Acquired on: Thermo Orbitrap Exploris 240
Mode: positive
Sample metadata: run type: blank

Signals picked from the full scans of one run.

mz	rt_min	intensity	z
186.995	8.76	4.8e3	-
220.913	8.76	4.8e3	-
204.939	8.79	3.7e4	-
263.146	8.79	2.7e4	-
218.895	8.79	2.6e4	-
334.865	8.79	2.3e4	-
284.867	8.79	2.2e4	-
179.994	8.79	1.6e4	-
137.984	8.79	1.5e4	-
358.880	8.79	1.5e4	-
414.850	8.79	1.3e4	-
136.950	8.79	1.2e4	-
242.964	8.79	1.1e4	-
416.869	8.79	9.6e3	-
350.839	8.79	9.2e3	-
154.977	8.79	9.2e3	-
238.943	8.79	8.5e3	-
198.965	8.79	8.0e3	-
217.014	8.79	7.8e3	-
254.960	8.79	6.2e3	-
546.793	8.79	5.4e3	-
303.895	8.79	5.0e3	-
120.123	8.79	4.7e3	-
392.907	8.79	4.6e3	-
268.893	8.81	8.9e4	-
162.929	8.81	6.5e4	-
220.971	8.81	2.8e4	-
204.993	8.81	1.5e4	-
390.832	8.81	1.4e4	-
268.947	8.81	1.2e4	-
221.892	8.81	1.2e4	-
440.829	8.81	1.1e4	-
440.839	8.81	9.2e3	-
326.935	8.81	9.1e3	-
203.955	8.81	9.0e3	-
334.919	8.81	8.4e3	-
178.903	8.81	7.7e3	-
239.941	8.81	7.6e3	-
262.905	8.81	7.4e3	-
310.957	8.81	7.2e3	-
155.920	8.81	7.1e3	-
508.848	8.81	6.6e3	-
464.844	8.81	6.5e3	-
374.884	8.81	6.0e3	-
178.960	8.81	5.6e3	-
285.128	8.81	5.0e3	-
201.160	8.81	4.6e3	-
186.944	8.84	2.9e4	-
202.971	8.84	2.0e4	-
226.936	8.84	1.3e4	-
128.957	8.84	1.2e4	-
224.912	8.84	1.1e4	-
195.053	8.84	9.6e3	-
120.972	8.84	8.6e3	-
418.847	8.84	8.6e3	-
260.871	8.84	7.9e3	-
326.843	8.84	7.7e3	-
156.990	8.84	7.6e3	-
223.910	8.84	7.5e3	-
164.017	8.84	7.4e3	-
332.989	8.84	5.7e3	-
456.861	8.84	5.4e3	-
168.951	8.84	5.1e3	-
327.856	8.84	4.9e3	-
366.836	8.84	4.7e3	-
334.874	8.87	5.9e4	-
274.936	8.87	5.1e4	-
380.900	8.87	4.3e4	-
160.901	8.87	3.8e4	-
162.009	8.87	3.5e4	-
312.892	8.87	2.8e4	-
146.925	8.87	1.9e4	-
396.874	8.87	1.8e4	-
146.980	8.87	1.7e4	-
292.908	8.87	1.6e4	-
502.839	8.87	1.3e4	-
129.957	8.87	1.2e4	-
311.007	8.87	8.2e3	-
161.077	8.87	7.3e3	-
157.988	8.87	6.9e3	-
654.830	8.87	6.8e3	-
234.912	8.87	6.5e3	-
286.996	8.87	6.3e3	-
222.912	8.87	6.1e3	-
156.954	8.87	6.1e3	-
212.936	8.87	5.5e3	-
758.222	8.87	5.3e3	-
226.987	8.87	4.7e3	-
542.857	8.90	2.0e4	-
250.949	8.90	1.7e4	-
164.007	8.90	1.6e4	-
464.883	8.90	1.3e4	-
316.921	8.90	9.6e3	-
196.100	8.90	9.5e3	-
564.840	8.90	8.6e3	-
252.928	8.90	8.3e3	-
648.822	8.90	6.2e3	-
130.957	8.90	6.0e3	-
492.865	8.90	5.6e3	-
266.922	8.90	4.8e3	-
610.866	8.90	4.6e3	-
586.822	8.90	4.5e3	-
206.138	8.90	4.3e3	-
296.918	8.93	8.9e4	-
402.883	8.93	5.7e4	-
486.865	8.93	2.8e4	-
418.856	8.93	2.1e4	-
210.956	8.93	1.5e4	-
548.865	8.93	1.3e4	-
220.136	8.93	9.6e3	-
632.848	8.93	9.6e3	-
252.890	8.93	9.4e3	-
306.858	8.93	7.4e3	-
480.857	8.93	6.8e3	-
139.095	8.93	6.6e3	-
257.233	8.93	5.3e3	-
524.822	8.93	4.8e3	-
526.883	8.96	3.0e4	-
208.938	8.96	1.9e4	-
200.894	8.96	1.6e4	-
570.848	8.96	1.2e4	-
716.830	8.96	5.9e3	-
346.882	8.96	5.7e3	-
324.158	8.96	5.6e3	-
400.902	8.96	5.5e3	-
121.035	8.96	5.5e3	-
235.154	8.96	4.8e3	-
558.831	8.96	4.6e3	-
422.378	8.96	4.4e3	-
206.150	8.99	5.9e4	-
234.170	8.99	5.2e4	-
148.097	8.99	3.2e4	-
217.107	8.99	2.0e4	-
186.918	8.99	1.2e4	-
304.284	8.99	7.7e3	-
300.928	8.99	7.0e3	-
568.852	8.99	7.0e3	-
168.951	8.99	5.0e3	-
238.147	9.02	6.3e4	-
218.936	9.02	1.4e4	-
482.836	9.02	6.7e3	-
256.892	9.02	6.2e3	-
123.091	9.02	6.2e3	-
474.893	9.02	5.7e3	-
170.117	9.02	5.4e3	-
244.190	9.02	5.2e3	-
436.236	9.02	4.8e3	-
400.887	9.05	5.1e4	-
273.014	9.05	6.3e3	-
528.833	9.05	6.2e3	-
319.895	9.05	6.1e3	-
192.167	9.05	5.3e3	-
288.289	9.05	5.3e3	-
206.066	9.05	5.0e3	-
506.852	9.08	2.0e4	-
421.873	9.08	8.8e3	-
157.083	9.08	7.6e3	-
358.981	9.08	5.6e3	-
344.299	9.08	4.9e3	-
398.851	9.08	4.7e3	-
198.149	9.08	4.7e3	-
315.253	9.08	4.3e3	-
505.855	9.08	4.2e3	-
399.891	9.11	1.3e4	-
391.961	9.11	8.4e3	-
386.939	9.11	6.8e3	-
202.143	9.11	6.1e3	-
267.009	9.11	6.0e3	-
345.892	9.11	5.9e3	-
364.342	9.11	5.8e3	-
324.921	9.11	5.5e3	-
381.880	9.11	5.4e3	-
357.283	9.11	4.9e3	-
383.877	9.11	4.7e3	-
760.579	9.11	4.5e3	-
558.421	9.11	4.4e3	-
174.149	9.11	4.2e3	-
264.955	9.14	4.8e4	-
396.916	9.14	1.5e4	-
342.975	9.14	1.0e4	-
258.946	9.14	7.1e3	-
242.973	9.17	6.4e4	-
280.928	9.17	9.1e3	-
446.906	9.17	8.6e3	-
302.939	9.17	8.5e3	-
384.884	9.17	7.3e3	-
372.347	9.17	6.7e3	-
275.258	9.17	6.4e3	-
360.986	9.17	6.2e3	-
420.952	9.17	6.2e3	-
228.195	9.17	5.8e3	-
281.048	9.17	5.3e3	-
420.833	9.17	5.1e3	-
184.133	9.17	4.0e3	-
217.105	9.20	5.5e4	-
119.124	9.20	1.2e4	-
450.856	9.20	9.8e3	-
442.934	9.20	9.0e3	-
423.869	9.20	8.0e3	-
368.928	9.20	6.5e3	-
